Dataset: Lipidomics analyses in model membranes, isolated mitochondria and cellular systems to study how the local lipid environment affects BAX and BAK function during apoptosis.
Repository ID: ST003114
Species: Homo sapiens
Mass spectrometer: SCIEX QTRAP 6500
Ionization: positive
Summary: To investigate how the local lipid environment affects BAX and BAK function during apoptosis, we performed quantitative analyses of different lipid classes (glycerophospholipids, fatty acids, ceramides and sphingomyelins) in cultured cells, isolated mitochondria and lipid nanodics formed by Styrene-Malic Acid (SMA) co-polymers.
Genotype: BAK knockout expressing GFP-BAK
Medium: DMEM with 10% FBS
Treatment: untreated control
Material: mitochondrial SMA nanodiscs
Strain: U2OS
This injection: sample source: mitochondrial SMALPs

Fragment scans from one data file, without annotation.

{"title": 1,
 "mzs": [496.22, 703.58, 704.65, 706.14, 706.35, 706.65, 732.49, 733.48, 758.51, 758.78, 760.38, 760.59, 760.75, 761.19, 761.41, 761.60, 761.76, 786.38],
 "intensities": [23, 25, 21, 23, 25, 23, 77, 30, 44, 21, 99, 100, 74, 26, 34, 34, 33, 23]}

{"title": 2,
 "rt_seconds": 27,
 "mzs": [706.42, 732.46, 733.20, 733.53, 746.45, 758.31, 758.60, 760.26, 760.60, 761.29, 761.50, 761.69, 786.25, 786.39, 786.72, 787.55, 796.50, 797.53],
 "intensities": [13, 54, 14, 18, 13, 30, 32, 64, 100, 30, 32, 33, 16, 17, 23, 14, 66, 24]}

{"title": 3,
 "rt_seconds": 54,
 "mzs": [704.61, 706.44, 732.33, 732.62, 733.38, 733.70, 734.39, 758.56, 760.22, 760.61, 761.37, 761.63, 786.40, 786.65, 796.41, 796.64, 797.42, 797.64],
 "intensities": [23, 21, 61, 55, 28, 24, 22, 29, 45, 100, 34, 44, 24, 30, 88, 82, 21, 31]}

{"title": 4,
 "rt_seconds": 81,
 "mzs": [704.22, 732.21, 732.52, 733.40, 733.69, 758.17, 758.41, 758.62, 760.33, 760.64, 761.33, 761.63, 786.34, 786.57, 796.14, 796.51, 796.75, 797.63],
 "intensities": [27, 89, 94, 29, 25, 29, 51, 39, 100, 88, 36, 43, 27, 39, 28, 85, 78, 32]}

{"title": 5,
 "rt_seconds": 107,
 "mzs": [732.22, 732.53, 733.57, 734.61, 758.25, 758.45, 758.69, 760.15, 760.31, 760.59, 761.25, 761.47, 786.49, 786.75, 796.28, 796.57, 797.27, 797.55],
 "intensities": [40, 48, 26, 21, 32, 40, 30, 53, 77, 75, 24, 40, 27, 24, 70, 100, 23, 35]}

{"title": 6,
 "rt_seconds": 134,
 "mzs": [732.35, 732.59, 732.76, 733.43, 758.31, 758.55, 759.52, 760.18, 760.54, 761.41, 761.70, 786.54, 787.53, 788.57, 796.37, 796.65, 797.35, 797.64],
 "intensities": [42, 50, 30, 17, 29, 28, 15, 41, 100, 29, 24, 38, 19, 15, 45, 44, 17, 18]}

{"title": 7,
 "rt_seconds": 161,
 "mzs": [732.22, 732.50, 733.39, 733.71, 734.60, 758.45, 758.65, 760.33, 760.64, 761.29, 761.63, 786.31, 786.50, 786.70, 796.37, 796.61, 797.48, 797.70],
 "intensities": [50, 85, 22, 24, 19, 28, 24, 82, 100, 30, 29, 22, 33, 41, 55, 73, 19, 17]}

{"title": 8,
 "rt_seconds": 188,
 "mzs": [703.57, 704.33, 706.37, 732.52, 733.51, 734.27, 758.22, 758.54, 759.55, 759.75, 760.48, 761.55, 762.50, 786.61, 787.42, 796.46, 797.30, 797.57],
 "intensities": [26, 20, 18, 60, 27, 17, 24, 28, 21, 16, 100, 49, 19, 29, 15, 72, 22, 30]}

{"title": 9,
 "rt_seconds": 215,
 "mzs": [730.44, 732.27, 732.56, 733.44, 733.59, 734.55, 758.19, 758.55, 759.52, 760.36, 760.64, 761.28, 761.58, 786.57, 796.15, 796.55, 797.21, 797.57],
 "intensities": [15, 23, 41, 21, 16, 21, 23, 41, 16, 85, 100, 39, 44, 25, 17, 81, 18, 41]}

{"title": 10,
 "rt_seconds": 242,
 "mzs": [706.27, 706.50, 732.15, 732.48, 733.34, 733.61, 734.44, 758.37, 759.55, 760.48, 761.42, 761.68, 786.56, 787.50, 796.31, 796.60, 797.30, 797.52],
 "intensities": [13, 16, 27, 40, 19, 13, 18, 26, 13, 100, 32, 25, 22, 14, 49, 52, 22, 30]}

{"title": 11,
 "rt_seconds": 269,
 "mzs": [706.50, 732.26, 732.55, 733.24, 734.58, 758.45, 758.75, 760.31, 760.50, 760.69, 761.33, 761.64, 786.31, 786.54, 796.30, 796.60, 797.30, 797.61],
 "intensities": [25, 65, 52, 27, 21, 46, 22, 89, 94, 100, 36, 39, 22, 23, 53, 81, 31, 35]}

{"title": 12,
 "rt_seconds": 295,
 "mzs": [704.45, 706.20, 706.54, 732.15, 732.37, 732.63, 733.35, 733.54, 734.40, 734.64, 746.53, 758.13, 758.53, 760.56, 761.20, 761.50, 784.43, 786.41],
 "intensities": [14, 17, 23, 45, 88, 81, 29, 43, 24, 23, 14, 20, 29, 100, 15, 25, 16, 48]}

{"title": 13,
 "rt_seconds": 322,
 "mzs": [703.63, 732.35, 732.70, 733.34, 734.33, 758.21, 758.45, 758.71, 760.26, 760.61, 761.34, 761.64, 786.53, 796.30, 796.56, 796.85, 797.35, 797.62],
 "intensities": [24, 63, 33, 25, 23, 21, 43, 27, 78, 100, 37, 49, 44, 39, 66, 21, 21, 45]}

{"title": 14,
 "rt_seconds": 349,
 "mzs": [732.15, 732.52, 733.44, 733.60, 746.44, 758.42, 758.69, 760.24, 760.40, 760.64, 761.40, 761.63, 786.41, 786.71, 796.31, 796.57, 797.30, 797.58],
 "intensities": [31, 69, 27, 25, 19, 39, 36, 70, 64, 94, 47, 35, 28, 30, 78, 100, 34, 42]}

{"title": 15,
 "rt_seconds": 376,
 "mzs": [706.33, 732.37, 732.60, 733.38, 734.59, 758.14, 758.30, 758.60, 760.36, 760.64, 761.25, 761.43, 761.70, 786.56, 796.33, 796.59, 796.75, 797.53],
 "intensities": [21, 58, 70, 22, 21, 21, 20, 57, 87, 100, 23, 52, 38, 29, 60, 67, 48, 29]}

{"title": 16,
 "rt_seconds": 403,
 "mzs": [703.54, 704.50, 706.38, 706.65, 732.46, 758.51, 759.44, 760.36, 760.60, 761.31, 761.50, 761.69, 762.59, 786.30, 786.61, 787.40, 787.65, 796.47],
 "intensities": [21, 17, 17, 17, 51, 41, 19, 90, 100, 33, 42, 33, 14, 38, 35, 13, 16, 17]}

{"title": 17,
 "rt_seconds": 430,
 "mzs": [706.40, 758.30, 758.55, 759.30, 760.33, 760.64, 761.20, 761.39, 761.65, 762.40, 786.20, 786.52, 787.56, 796.36, 796.65, 797.26, 797.50, 797.74],
 "intensities": [22, 31, 30, 17, 100, 92, 31, 32, 43, 22, 24, 41, 19, 79, 92, 30, 36, 29]}

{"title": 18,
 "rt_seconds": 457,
 "mzs": [732.26, 732.67, 733.31, 733.57, 734.42, 734.52, 758.30, 758.58, 760.46, 760.78, 761.36, 761.60, 786.50, 786.69, 796.28, 796.60, 797.28, 797.59],
 "intensities": [28, 32, 13, 16, 12, 12, 22, 24, 100, 35, 23, 29, 21, 12, 42, 46, 16, 20]}

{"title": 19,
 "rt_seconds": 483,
 "mzs": [706.51, 706.69, 730.50, 732.43, 733.31, 733.55, 746.45, 758.24, 758.53, 759.69, 760.42, 760.68, 761.22, 761.48, 761.57, 762.48, 786.57, 787.65],
 "intensities": [15, 19, 14, 55, 16, 20, 19, 31, 29, 18, 100, 86, 26, 44, 46, 15, 26, 14]}

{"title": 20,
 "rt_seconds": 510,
 "mzs": [704.44, 732.35, 732.60, 733.48, 746.53, 758.26, 758.60, 760.32, 760.54, 760.75, 761.37, 761.60, 786.48, 786.75, 796.37, 796.62, 797.32, 797.58],
 "intensities": [26, 72, 91, 31, 25, 39, 38, 78, 100, 48, 27, 47, 50, 40, 77, 70, 33, 47]}

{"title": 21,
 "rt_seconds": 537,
 "mzs": [703.40, 704.60, 706.51, 730.36, 732.44, 733.39, 734.40, 758.26, 758.55, 760.19, 760.44, 760.62, 786.56, 796.14, 796.32, 796.55, 797.43, 797.68],
 "intensities": [19, 22, 20, 19, 76, 33, 24, 26, 27, 37, 78, 62, 35, 36, 60, 100, 35, 32]}

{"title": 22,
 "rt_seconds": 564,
 "mzs": [703.49, 732.28, 732.53, 732.75, 758.21, 758.48, 758.65, 759.57, 760.31, 760.50, 760.68, 761.37, 761.60, 786.58, 796.15, 796.30, 796.57, 797.54],
 "intensities": [19, 54, 61, 31, 19, 36, 32, 18, 100, 98, 87, 40, 56, 34, 34, 64, 69, 30]}

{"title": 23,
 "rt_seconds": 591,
 "mzs": [706.43, 732.51, 733.49, 734.49, 746.50, 758.32, 758.50, 758.69, 759.17, 760.42, 760.69, 761.42, 761.55, 786.50, 796.21, 796.54, 797.22, 797.55],
 "intensities": [20, 68, 24, 16, 17, 32, 30, 30, 20, 100, 79, 27, 30, 33, 39, 86, 19, 35]}

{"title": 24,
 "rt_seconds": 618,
 "mzs": [706.55, 732.21, 732.55, 733.36, 733.64, 734.34, 758.49, 758.70, 759.37, 760.44, 760.75, 761.48, 762.50, 786.59, 796.31, 796.64, 797.40, 797.63],
 "intensities": [15, 26, 50, 17, 16, 18, 38, 28, 19, 100, 52, 32, 17, 22, 59, 58, 39, 31]}

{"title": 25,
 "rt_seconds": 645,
 "mzs": [746.60, 747.51, 758.40, 758.68, 759.39, 759.72, 760.46, 761.21, 761.51, 761.75, 784.54, 786.54, 787.64, 788.67, 796.31, 796.49, 796.69, 797.58],
 "intensities": [14, 12, 36, 30, 24, 16, 100, 26, 42, 26, 13, 33, 15, 13, 56, 55, 45, 24]}

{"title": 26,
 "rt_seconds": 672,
 "mzs": [706.40, 732.15, 732.42, 732.69, 733.25, 734.40, 746.40, 758.26, 758.50, 758.66, 760.49, 761.55, 786.52, 787.61, 796.31, 796.56, 797.34, 797.59],
 "intensities": [20, 28, 59, 53, 18, 16, 20, 25, 19, 23, 77, 50, 37, 16, 57, 100, 29, 35]}

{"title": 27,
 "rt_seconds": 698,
 "mzs": [730.60, 732.21, 732.40, 732.62, 733.41, 733.59, 758.30, 758.50, 758.66, 760.32, 760.58, 761.50, 786.48, 787.63, 796.54, 797.46, 797.68, 798.33],
 "intensities": [21, 50, 50, 51, 23, 32, 27, 27, 26, 68, 76, 35, 33, 21, 100, 55, 34, 21]}

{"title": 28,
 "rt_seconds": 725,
 "mzs": [704.54, 732.31, 732.59, 733.50, 758.47, 758.69, 759.66, 760.51, 761.21, 761.56, 786.37, 786.65, 796.11, 796.40, 796.59, 796.75, 797.41, 797.65],
 "intensities": [20, 54, 51, 43, 32, 41, 21, 100, 30, 37, 30, 33, 24, 55, 66, 43, 27, 24]}

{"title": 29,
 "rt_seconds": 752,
 "mzs": [706.48, 732.48, 758.26, 758.46, 758.75, 760.31, 760.58, 761.15, 761.30, 761.51, 761.69, 786.46, 786.75, 796.35, 796.64, 797.14, 797.38, 797.64],
 "intensities": [16, 27, 27, 30, 17, 100, 97, 21, 21, 44, 32, 33, 23, 48, 63, 18, 29, 33]}

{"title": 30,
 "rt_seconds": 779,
 "mzs": [704.45, 704.66, 706.55, 732.30, 732.46, 733.46, 758.25, 758.51, 760.47, 761.14, 761.54, 762.48, 786.29, 786.62, 796.03, 796.51, 797.15, 797.50],
 "intensities": [13, 13, 13, 41, 52, 23, 19, 36, 100, 24, 41, 17, 26, 32, 18, 72, 13, 40]}

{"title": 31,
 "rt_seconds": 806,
 "mzs": [732.21, 732.46, 732.69, 733.52, 734.58, 758.46, 759.32, 760.41, 760.70, 761.19, 761.54, 761.76, 786.58, 787.55, 796.37, 796.69, 797.35, 797.59],
 "intensities": [39, 60, 43, 25, 18, 53, 19, 100, 79, 22, 49, 34, 43, 19, 88, 80, 32, 35]}

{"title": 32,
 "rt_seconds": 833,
 "mzs": [704.76, 706.41, 732.28, 732.53, 733.18, 733.50, 734.20, 734.50, 746.52, 758.48, 760.28, 760.57, 761.25, 761.54, 786.47, 786.69, 796.51, 797.59],
 "intensities": [20, 27, 73, 86, 25, 35, 20, 22, 21, 45, 93, 100, 25, 41, 36, 38, 86, 51]}

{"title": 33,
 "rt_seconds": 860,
 "mzs": [732.11, 732.35, 732.54, 733.30, 758.47, 760.31, 760.50, 760.69, 761.24, 761.52, 761.69, 786.35, 786.50, 786.69, 796.32, 796.60, 797.51, 797.70],
 "intensities": [24, 52, 52, 28, 29, 100, 95, 85, 25, 37, 38, 27, 27, 25, 60, 63, 33, 35]}

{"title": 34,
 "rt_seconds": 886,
 "mzs": [732.20, 732.40, 732.63, 746.70, 758.21, 758.46, 760.27, 760.55, 761.31, 761.58, 786.35, 786.65, 796.15, 796.34, 796.51, 796.69, 797.46, 797.76],
 "intensities": [33, 43, 40, 17, 22, 33, 53, 100, 24, 32, 30, 27, 16, 46, 64, 52, 32, 21]}

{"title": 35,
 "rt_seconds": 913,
 "mzs": [703.60, 706.42, 732.40, 732.68, 733.49, 734.35, 758.42, 758.63, 760.49, 761.44, 761.69, 786.50, 786.66, 796.49, 797.21, 797.42, 797.54, 797.76],
 "intensities": [26, 23, 82, 51, 32, 20, 28, 29, 100, 40, 36, 29, 29, 100, 29, 36, 50, 27]}

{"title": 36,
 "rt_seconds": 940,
 "mzs": [732.21, 732.40, 732.60, 733.25, 733.56, 734.53, 758.47, 759.25, 759.56, 760.21, 760.40, 760.63, 761.51, 786.45, 796.37, 796.64, 797.26, 797.60],
 "intensities": [41, 52, 66, 23, 30, 23, 40, 19, 21, 74, 81, 100, 38, 39, 70, 87, 28, 40]}

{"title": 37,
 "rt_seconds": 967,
 "mzs": [703.43, 732.31, 732.59, 733.47, 734.44, 758.40, 758.76, 760.34, 760.63, 761.38, 761.61, 786.31, 786.50, 786.68, 787.74, 796.45, 796.69, 797.56],
 "intensities": [21, 47, 51, 29, 21, 49, 24, 100, 99, 39, 37, 35, 38, 38, 28, 84, 54, 37]}

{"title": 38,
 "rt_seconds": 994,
 "mzs": [706.49, 732.30, 732.54, 733.32, 733.53, 758.29, 758.63, 759.30, 759.50, 760.46, 760.69, 761.41, 761.64, 786.52, 796.27, 796.59, 797.32, 797.58],
 "intensities": [30, 54, 74, 32, 31, 36, 41, 27, 28, 98, 87, 38, 51, 28, 69, 100, 38, 42]}

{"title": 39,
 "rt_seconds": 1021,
 "mzs": [706.39, 732.49, 733.47, 734.56, 758.43, 758.66, 760.40, 760.60, 761.36, 761.55, 761.76, 786.46, 786.78, 796.15, 796.57, 797.31, 797.50, 797.69],
 "intensities": [17, 46, 21, 19, 34, 22, 88, 100, 36, 36, 18, 36, 25, 18, 74, 36, 26, 26]}

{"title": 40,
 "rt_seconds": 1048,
 "mzs": [732.43, 733.36, 758.10, 758.53, 759.59, 760.33, 760.63, 761.22, 761.47, 761.68, 786.50, 786.61, 787.38, 787.56, 796.24, 796.56, 797.13, 797.57],
 "intensities": [70, 19, 21, 45, 24, 100, 88, 28, 38, 41, 24, 28, 18, 19, 44, 63, 17, 30]}

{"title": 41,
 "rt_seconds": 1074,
 "mzs": [706.55, 732.27, 732.52, 733.47, 734.66, 758.46, 760.37, 760.69, 761.20, 761.57, 762.49, 786.25, 786.41, 786.59, 786.79, 787.58, 796.46, 797.49],
 "intensities": [22, 40, 75, 43, 21, 42, 100, 81, 26, 50, 20, 20, 32, 32, 25, 28, 81, 45]}

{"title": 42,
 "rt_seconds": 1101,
 "mzs": [732.46, 733.34, 733.51, 733.70, 758.25, 758.45, 760.25, 760.41, 760.59, 761.35, 761.65, 786.27, 786.55, 786.78, 796.32, 796.64, 797.42, 797.64],
 "intensities": [76, 29, 29, 29, 26, 39, 72, 85, 100, 37, 46, 27, 32, 33, 72, 64, 31, 49]}

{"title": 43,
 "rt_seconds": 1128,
 "mzs": [732.35, 732.60, 732.75, 733.52, 734.46, 758.14, 758.53, 760.30, 760.59, 761.40, 761.61, 786.44, 786.60, 796.12, 796.56, 797.15, 797.31, 797.55],
 "intensities": [49, 46, 37, 23, 19, 23, 34, 100, 84, 39, 34, 37, 38, 29, 72, 21, 33, 48]}

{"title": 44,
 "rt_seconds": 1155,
 "mzs": [706.34, 706.54, 732.21, 732.45, 732.68, 733.63, 758.31, 758.60, 760.59, 761.20, 761.39, 761.66, 786.31, 786.59, 796.30, 796.66, 797.20, 797.56],
 "intensities": [18, 20, 37, 53, 32, 22, 22, 31, 100, 31, 21, 27, 23, 28, 42, 63, 25, 41]}

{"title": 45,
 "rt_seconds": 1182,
 "mzs": [732.35, 732.60, 733.29, 733.49, 734.43, 734.60, 758.26, 758.56, 758.76, 760.15, 760.53, 761.47, 761.75, 786.26, 786.58, 796.37, 796.64, 797.56],
 "intensities": [50, 49, 16, 21, 16, 18, 25, 31, 23, 29, 100, 51, 22, 26, 29, 64, 52, 35]}
